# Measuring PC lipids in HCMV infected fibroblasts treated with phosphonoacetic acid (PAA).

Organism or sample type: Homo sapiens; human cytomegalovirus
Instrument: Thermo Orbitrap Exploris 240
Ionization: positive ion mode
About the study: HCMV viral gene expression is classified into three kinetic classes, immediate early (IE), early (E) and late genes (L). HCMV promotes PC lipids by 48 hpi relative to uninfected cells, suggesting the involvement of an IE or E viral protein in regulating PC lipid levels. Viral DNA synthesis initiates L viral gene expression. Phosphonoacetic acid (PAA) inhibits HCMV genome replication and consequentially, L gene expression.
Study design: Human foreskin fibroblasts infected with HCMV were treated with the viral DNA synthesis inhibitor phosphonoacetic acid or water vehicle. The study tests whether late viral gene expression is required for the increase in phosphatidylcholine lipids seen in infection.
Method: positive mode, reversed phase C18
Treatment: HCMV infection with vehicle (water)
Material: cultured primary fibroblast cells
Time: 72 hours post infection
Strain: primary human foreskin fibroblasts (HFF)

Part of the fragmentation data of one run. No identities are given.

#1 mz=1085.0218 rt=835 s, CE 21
1085.0184;100,
229.1970;26,
259.8659;25,
287.9449;23,
293.9842;23

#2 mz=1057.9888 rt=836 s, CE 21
1057.9966;100,
389.8324;11,
491.5657;10,
113.1238;9,
567.0782;9,
713.0928;9,
134.9187;9,
156.9885;9,
171.0275;9

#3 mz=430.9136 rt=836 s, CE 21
158.9641;100,
430.9149;19,
64.9774;13,
60.0809;8,
202.0897;5

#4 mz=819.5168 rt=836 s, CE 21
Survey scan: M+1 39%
88.3628;100,
601.0723;90,
119.4245;88,
263.9866;86,
217.4805;86,
211.4070;78,
94.5712;76

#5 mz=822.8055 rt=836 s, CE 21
265.7657;100,
196.1530;94,
183.1653;89,
95.9679;89,
182.1337;83

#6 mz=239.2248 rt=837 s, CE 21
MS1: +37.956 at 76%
102.1277;100,
115.9086;8,
67.9992;8,
60.0057;7,
70.0361;7

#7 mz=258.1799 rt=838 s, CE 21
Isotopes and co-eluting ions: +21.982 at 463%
258.1790;100,
196.0051;8,
202.0898;5

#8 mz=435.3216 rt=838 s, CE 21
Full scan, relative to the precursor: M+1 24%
435.3260;100,
122.8801;41,
118.8891;33,
239.1481;29,
331.8430;29,
84.9815;29,
196.1415;29,
58.0480;28,
54.9564;28

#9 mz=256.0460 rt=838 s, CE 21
256.0460;100,
194.0092;60,
125.1072;11,
88.0757;7

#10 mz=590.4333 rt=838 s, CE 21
102.1277;100,
590.4298;50,
355.6559;23,
581.2268;23,
70.9256;21,
204.1762;21,
164.9742;21,
86.0730;20,
252.7715;19,
304.7751;18

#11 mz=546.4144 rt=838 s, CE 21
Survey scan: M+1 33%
156.1381;100,
80.9479;49,
229.1270;47,
120.9517;44,
147.0342;43,
366.3480;43,
101.0101;43,
381.4138;42,
105.0724;41,
94.9068;37

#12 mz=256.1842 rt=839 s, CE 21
256.1841;100,
194.0092;5,
125.1072;1

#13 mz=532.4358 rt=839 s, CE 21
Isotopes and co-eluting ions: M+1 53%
142.1229;100,
388.3138;42,
249.7334;39,
108.1426;34

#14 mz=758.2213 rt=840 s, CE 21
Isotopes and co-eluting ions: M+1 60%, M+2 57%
758.2206;100,
299.0617;28,
281.0512;19,
429.0882;17,
359.0286;16,
355.0692;16,
415.0364;13,
503.1073;13,
341.0183;11,
149.0451;8,
239.0943;8,
202.0897;6,
221.0849;6,
184.0728;6

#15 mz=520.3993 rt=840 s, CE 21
466.5059;100,
270.1875;96,
427.9565;91,
136.9077;91,
447.4984;90,
149.8660;89,
202.9609;81

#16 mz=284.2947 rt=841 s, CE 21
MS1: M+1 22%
284.2946;100,
284.0556;1

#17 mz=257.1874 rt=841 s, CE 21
257.1875;100,
195.0121;2,
194.0091;2,
175.9898;1,
77.8987;1,
195.1953;1,
245.9179;1

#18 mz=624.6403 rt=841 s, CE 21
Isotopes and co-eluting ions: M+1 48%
624.6354;100,
295.1033;22,
565.5654;22,
221.0846;19,
513.2556;15,
537.5366;15,
163.8057;9,
499.1414;9,
436.1350;8,
316.9042;8,
191.1326;8,
225.0434;8,
349.8877;8,
448.9677;7

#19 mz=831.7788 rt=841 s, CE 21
355.0706;100,
369.3519;38,
370.3560;21,
299.0619;21,
221.0848;15,
239.0951;15,
237.8846;14,
225.0426;13,
427.7000;12,
142.0721;12,
374.9501;12,
400.9865;12,
264.2651;12,
655.3004;11

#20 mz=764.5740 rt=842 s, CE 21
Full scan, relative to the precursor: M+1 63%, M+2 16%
102.1276;100,
764.5739;35

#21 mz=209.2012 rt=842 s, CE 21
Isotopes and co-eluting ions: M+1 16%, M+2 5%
209.2011;100,
149.0234;4,
167.0337;1

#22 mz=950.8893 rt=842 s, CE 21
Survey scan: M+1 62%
651.6070;100,
649.5922;94,
950.8924;79,
623.5768;35,
652.6059;31,
854.2035;29,
292.7348;27,
372.0109;27,
403.7081;26,
180.9616;26,
216.2396;26,
147.1322;24

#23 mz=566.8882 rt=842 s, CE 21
158.9639;100,
328.3406;95,
300.3098;77,
311.3138;73,
299.3055;65,
310.3108;55,
283.2834;49,
282.2785;41,
327.3370;36,
282.2984;34,
140.9771;30,
367.3357;30,
64.9775;27,
105.9759;27

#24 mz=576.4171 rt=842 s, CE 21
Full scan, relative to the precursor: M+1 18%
88.1121;100,
102.1276;97,
576.4167;45,
64.9775;17,
120.9943;15

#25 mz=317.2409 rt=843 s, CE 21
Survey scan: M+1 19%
102.1277;100,
203.0851;38,
61.9352;9,
97.0029;7

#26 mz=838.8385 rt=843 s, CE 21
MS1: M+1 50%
102.1277;100,
158.9644;25,
430.9150;17,
501.4378;9,
694.5090;9,
125.9281;9,
132.9449;9,
408.1265;8,
150.1163;8,
96.0653;8,
124.0438;7

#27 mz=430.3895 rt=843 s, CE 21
158.9641;100,
64.9774;15,
60.0809;13,
430.3890;9,
98.9844;4,
74.9572;3,
384.2241;3,
211.0298;3

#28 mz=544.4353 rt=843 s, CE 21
227.0828;100,
158.9640;74,
253.1794;68,
67.0653;67,
465.8919;61,
189.1273;53,
219.0803;51,
149.1339;50

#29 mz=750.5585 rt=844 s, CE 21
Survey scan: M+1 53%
88.1120;100,
750.5580;59

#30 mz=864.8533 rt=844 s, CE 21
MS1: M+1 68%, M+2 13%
102.1277;100,
864.8533;4

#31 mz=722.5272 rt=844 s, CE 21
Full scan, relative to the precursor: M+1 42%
722.5273;100,
663.4541;40,
607.3906;32,
551.3276;21,
495.2662;12,
664.4521;3,
314.2253;3,
440.4200;3,
380.3238;3,
705.2625;3,
428.8259;3,
485.4751;3,
262.2639;3,
340.1850;3

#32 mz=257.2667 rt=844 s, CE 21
257.2668;100,
195.0127;2,
194.0092;1,
196.0055;1,
186.8510;1,
254.1946;1,
132.9477;1,
135.0608;1

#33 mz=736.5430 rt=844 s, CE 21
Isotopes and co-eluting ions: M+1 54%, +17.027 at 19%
736.5427;100,
607.3896;14,
663.4534;13,
551.3265;8,
513.8376;3,
388.7258;3,
582.0846;3

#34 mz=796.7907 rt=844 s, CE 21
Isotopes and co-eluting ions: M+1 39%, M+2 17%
103.9931;100,
725.3304;97,
165.0191;94,
191.9941;92,
638.8960;83

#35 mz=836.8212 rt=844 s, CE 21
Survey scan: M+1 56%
836.8191;100,
830.5096;49,
561.2603;41,
100.1400;39,
156.0197;38,
290.1393;36

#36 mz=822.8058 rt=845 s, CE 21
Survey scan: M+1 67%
822.8089;100,
202.0900;14,
334.1689;13,
531.1852;12,
467.7697;11,
167.0016;11,
147.9676;10,
191.9873;10,
256.8344;10,
164.9986;10,
118.8568;10

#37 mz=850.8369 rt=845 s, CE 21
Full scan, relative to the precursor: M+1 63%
850.8345;100,
414.9861;49,
615.9354;46,
577.5154;46,
439.7769;45,
291.1260;45,
209.8821;44,
231.1199;43,
516.3195;42,
322.8764;42,
106.0991;41,
231.1042;39

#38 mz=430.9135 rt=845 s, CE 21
158.9640;100,
430.9148;17,
64.9775;10,
60.0808;10,
98.9841;8,
308.2279;3

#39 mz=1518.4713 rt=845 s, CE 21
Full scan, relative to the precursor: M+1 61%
369.3515;100,
370.3540;39,
780.7559;18,
781.7648;12,
188.4273;6,
371.4065;6,
177.5304;6,
1191.5071;6,
627.0433;6,
252.5727;6,
153.3015;6,
196.9343;5,
194.4505;5,
353.3108;5

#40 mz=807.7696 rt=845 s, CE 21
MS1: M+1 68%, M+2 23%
189.0972;100,
693.6484;96,
112.0410;95,
290.3586;93,
336.1371;92,
496.3114;91,
480.9525;87,
799.9850;86,
184.8829;85,
476.8817;83,
783.2999;82,
123.1282;81,
127.0510;77

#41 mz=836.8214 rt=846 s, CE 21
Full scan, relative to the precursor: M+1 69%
102.1276;100,
203.0850;63,
158.9640;51,
369.3525;26,
370.3527;15,
597.5708;14,
320.7066;14

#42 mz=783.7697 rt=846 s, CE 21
370.3549;100,
371.3586;58,
102.1279;49,
369.3515;46,
112.8841;23,
372.3611;22,
419.7972;21,
300.8379;19,
143.1658;18,
168.9292;18

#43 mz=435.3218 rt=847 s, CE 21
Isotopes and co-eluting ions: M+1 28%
435.3250;100,
98.9843;30,
106.1059;27,
232.2917;26,
59.9386;25

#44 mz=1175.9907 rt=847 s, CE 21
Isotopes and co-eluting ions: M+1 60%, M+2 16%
413.2662;100

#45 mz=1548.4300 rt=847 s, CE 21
785.7136;100,
786.7176;83,
417.3699;5,
418.3739;5,
808.2684;4,
1098.5942;4,
1412.0225;4,
1077.4565;4,
1345.3242;4,
155.2010;3,
1120.0118;3,
284.5461;3,
476.3375;3,
411.8335;3

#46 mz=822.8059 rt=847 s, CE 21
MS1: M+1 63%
195.0869;100,
248.1489;96,
93.0449;92,
210.0284;86,
741.3417;83,
159.8336;81,
195.7944;81,
656.3785;80,
482.3934;77

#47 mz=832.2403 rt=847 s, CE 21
832.2394;100,
355.0698;46,
299.0615;18,
221.0849;14,
281.0506;9,
149.0448;8,
170.1545;8,
239.0956;8,
285.0102;7,
415.0370;7,
429.0890;7,
369.1239;6,
359.0305;6,
727.1818;5

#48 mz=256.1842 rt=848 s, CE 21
256.1841;100,
194.0093;5,
125.1073;1

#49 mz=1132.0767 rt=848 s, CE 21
1132.0800;100,
369.3518;62,
354.8355;30,
324.9453;29,
481.8521;29

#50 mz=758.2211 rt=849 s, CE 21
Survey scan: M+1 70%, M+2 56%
758.2215;100,
299.0616;32,
429.0888;20,
359.0281;18,
281.0511;18,
415.0362;13,
355.0698;13,
341.0174;11,
503.1074;10,
149.0450;10,
221.0842;8,
184.0735;6,
225.0429;6,
223.0641;4

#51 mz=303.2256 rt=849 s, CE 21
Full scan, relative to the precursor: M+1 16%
102.1277;100,
88.1120;13,
293.7246;10,
191.0376;8

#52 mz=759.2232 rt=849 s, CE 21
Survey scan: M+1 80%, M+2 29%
759.2226;100,
299.0616;20,
359.0295;10,
300.0629;10,
415.0362;9,
504.1052;8,
281.0516;8,
356.0697;7,
503.1063;6,
149.0451;6,
416.0350;6,
184.0739;6,
579.6263;6,
239.0950;5

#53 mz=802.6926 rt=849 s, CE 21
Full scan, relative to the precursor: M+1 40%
413.2661;100,
802.6898;17,
140.1435;4

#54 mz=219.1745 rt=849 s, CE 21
219.1742;100,
177.0905;2,
211.9472;2,
137.0771;2

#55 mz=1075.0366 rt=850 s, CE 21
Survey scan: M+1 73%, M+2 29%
1075.0339;100,
685.4383;14,
605.1649;7,
480.0698;5,
224.7673;5,
235.1181;5,
170.0123;5

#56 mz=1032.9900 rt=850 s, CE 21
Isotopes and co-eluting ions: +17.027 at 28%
1032.9886;100,
1005.7629;4,
365.2986;4,
584.6394;4,
280.7321;4,
896.7654;4,
283.8085;4,
332.8948;3

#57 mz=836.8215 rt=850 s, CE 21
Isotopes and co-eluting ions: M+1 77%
158.9642;100,
430.9146;56,
649.8052;38,
777.8538;37,
147.0703;37,
331.7416;36

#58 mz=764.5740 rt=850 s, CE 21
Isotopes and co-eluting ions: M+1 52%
102.1276;100,
764.5737;36

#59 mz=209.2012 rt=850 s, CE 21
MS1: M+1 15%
209.2010;100,
149.0233;4,
203.0850;1,
167.0338;1

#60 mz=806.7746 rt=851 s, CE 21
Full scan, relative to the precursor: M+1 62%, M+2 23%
369.3516;100,
806.7725;12,
415.2744;6,
414.2701;6,
161.1333;6,
107.9858;4,
97.9550;4,
144.0478;4

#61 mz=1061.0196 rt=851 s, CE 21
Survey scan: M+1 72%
1061.0193;100,
496.5977;12,
543.5073;11,
1029.1656;10,
718.1578;10,
224.1637;10,
515.6661;10,
632.3920;10,
420.8502;9,
345.7906;9,
499.9297;9,
208.2375;9

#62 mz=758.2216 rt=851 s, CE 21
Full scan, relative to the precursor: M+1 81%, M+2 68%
184.0732;100,
299.0618;55,
505.1023;27,
281.0504;22,
149.0449;20,
488.8718;20,
301.0606;18,
300.0605;18,
361.0265;17,
342.0177;17,
431.0874;16,
98.9814;16,
160.0599;16,
359.0284;15

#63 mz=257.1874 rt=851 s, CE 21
257.1876;100,
195.0128;4,
126.1109;1,
196.0049;1,
196.2077;1,
58.0531;1,
142.0868;1,
101.0405;1,
119.9526;1

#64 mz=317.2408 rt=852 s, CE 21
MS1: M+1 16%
102.1277;100,
119.0769;13,
299.1619;13,
75.0637;11

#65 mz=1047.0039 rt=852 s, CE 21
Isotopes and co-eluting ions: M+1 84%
1047.0038;100,
202.0895;18,
851.7603;10,
613.9728;9,
211.1777;9,
532.7097;9,
731.3044;9

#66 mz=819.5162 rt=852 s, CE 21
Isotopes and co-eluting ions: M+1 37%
156.1745;100,
390.7725;85,
184.0027;73,
429.2407;72,
400.6609;72,
721.6299;71,
327.1609;68,
248.7217;67,
483.2022;67,
126.1667;62

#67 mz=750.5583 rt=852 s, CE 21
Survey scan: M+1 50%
88.1120;100,
750.5580;57

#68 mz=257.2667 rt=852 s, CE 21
257.2668;100,
195.0127;3,
196.0059;2,
225.7850;1,
88.1120;1,
71.1023;1,
143.8841;1,
204.9048;1

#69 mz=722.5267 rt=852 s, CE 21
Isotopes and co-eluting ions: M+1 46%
722.5273;100,
607.3903;43,
663.4532;36,
551.3279;23,
495.2657;11,
325.3295;3,
245.2547;3,
140.9488;3,
233.7349;2,
206.0470;2,
363.0992;2,
127.8664;2

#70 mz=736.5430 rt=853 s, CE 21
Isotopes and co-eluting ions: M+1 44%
736.5432;100,
551.3278;10,
607.3926;9,
663.4556;7,
641.3456;3,
284.8793;3,
83.0660;3,
238.0369;3,
150.0135;3,
238.2751;3,
722.5140;3,
112.9948;3

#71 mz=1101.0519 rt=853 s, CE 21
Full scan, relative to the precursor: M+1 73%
1101.0520;100,
744.2607;7,
133.0481;6,
220.0921;6

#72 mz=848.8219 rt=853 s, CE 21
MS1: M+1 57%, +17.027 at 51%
186.1854;100,
105.0700;46,
703.8890;39,
493.2024;39,
471.5124;38

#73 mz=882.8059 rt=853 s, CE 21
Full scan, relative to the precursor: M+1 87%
369.3516;100,
882.8029;27,
631.0206;9,
127.9106;8,
180.9622;8,
129.1407;7,
141.9935;7,
305.7809;7

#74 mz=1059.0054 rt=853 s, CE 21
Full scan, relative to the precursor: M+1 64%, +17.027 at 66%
1059.0020;100,
202.0896;10,
539.8738;6,
951.3765;6,
196.2395;6,
509.0255;5,
398.4042;5,
112.9754;5

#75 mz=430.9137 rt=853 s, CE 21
158.9640;100,
430.9151;17,
64.9775;10,
98.9842;7,
360.0301;5,
60.0809;4,
269.7057;3,
106.9499;3,
141.9413;3

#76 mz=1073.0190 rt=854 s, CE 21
1073.0210;100,
116.8718;15,
364.1195;13,
433.9179;13,
161.9170;12,
251.2511;12,
675.5156;12,
224.2311;12,
163.9522;12,
320.0978;12,
180.7850;11

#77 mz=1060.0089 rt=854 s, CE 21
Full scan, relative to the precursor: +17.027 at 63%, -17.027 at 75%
1060.0084;100,
987.6600;8,
797.1393;8,
389.6814;8,
183.0768;8,
352.4241;7,
226.8088;7

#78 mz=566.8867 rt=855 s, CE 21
158.9643;100,
299.3056;76,
310.3100;67,
430.9139;59,
311.3134;59,
328.3406;58,
282.2791;56,
310.3307;51,
283.2817;44,
281.2948;38,
327.3369;38,
300.3074;34,
179.0294;33,
184.9623;28

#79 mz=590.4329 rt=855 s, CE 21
102.1276;100,
590.4361;21,
155.0066;16,
438.6544;15,
68.9350;15,
453.4617;15,
74.9739;15,
101.9447;14,
586.0862;14,
85.9112;13,
80.9265;12

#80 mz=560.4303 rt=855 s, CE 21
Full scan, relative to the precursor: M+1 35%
158.9642;100,
64.9775;68,
170.1539;66,
190.8533;51,
170.2008;50,
184.9794;44,
500.1308;44

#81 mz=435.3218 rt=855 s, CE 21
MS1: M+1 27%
435.3246;100,
424.8955;21,
418.2298;21,
116.8591;21,
187.9322;20

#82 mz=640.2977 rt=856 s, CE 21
102.1276;100,
103.1314;19,
300.3095;19,
301.2259;14,
564.6082;14,
403.1772;14,
407.1009;14,
108.0776;14,
162.1218;13,
153.8459;12,
85.9817;12

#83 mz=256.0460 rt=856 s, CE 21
256.0461;100,
194.0093;55,
125.1074;10

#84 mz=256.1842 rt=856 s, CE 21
256.1840;100,
194.0091;5,
125.1070;1,
88.0757;1

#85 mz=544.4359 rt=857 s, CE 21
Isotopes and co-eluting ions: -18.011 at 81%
227.0834;100,
158.9644;74,
236.9064;59,
197.1021;47

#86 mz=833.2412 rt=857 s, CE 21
833.2406;100,
369.3516;91,
355.0701;51,
356.0715;30,
370.3565;26,
299.0617;20,
170.1543;10,
239.0948;10,
625.1193;9,
103.9724;9,
116.9727;7

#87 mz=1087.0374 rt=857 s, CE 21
1087.0261;100,
124.3314;22,
951.5709;22,
393.6391;21

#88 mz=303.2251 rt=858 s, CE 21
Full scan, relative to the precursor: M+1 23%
102.1277;100,
88.1121;11,
216.7519;9,
94.1101;9

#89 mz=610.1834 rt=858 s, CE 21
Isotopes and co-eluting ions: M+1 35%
610.1843;100,
355.0704;76,
537.5350;30,
221.0845;16,
102.1278;11,
73.0470;11,
400.9816;11,
497.1487;10,
489.0498;10,
497.2691;9,
182.1544;9

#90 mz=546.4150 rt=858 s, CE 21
156.1384;100,
202.0898;60,
487.7602;33,
134.1023;33,
149.1263;33,
136.9021;33

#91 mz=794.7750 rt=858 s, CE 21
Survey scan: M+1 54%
369.3516;100,
737.9531;12,
94.5458;10,
126.6988;10,
122.5692;10,
86.4449;9,
88.2835;9,
151.5170;9,
113.5614;9,
157.7361;9,
278.5280;8
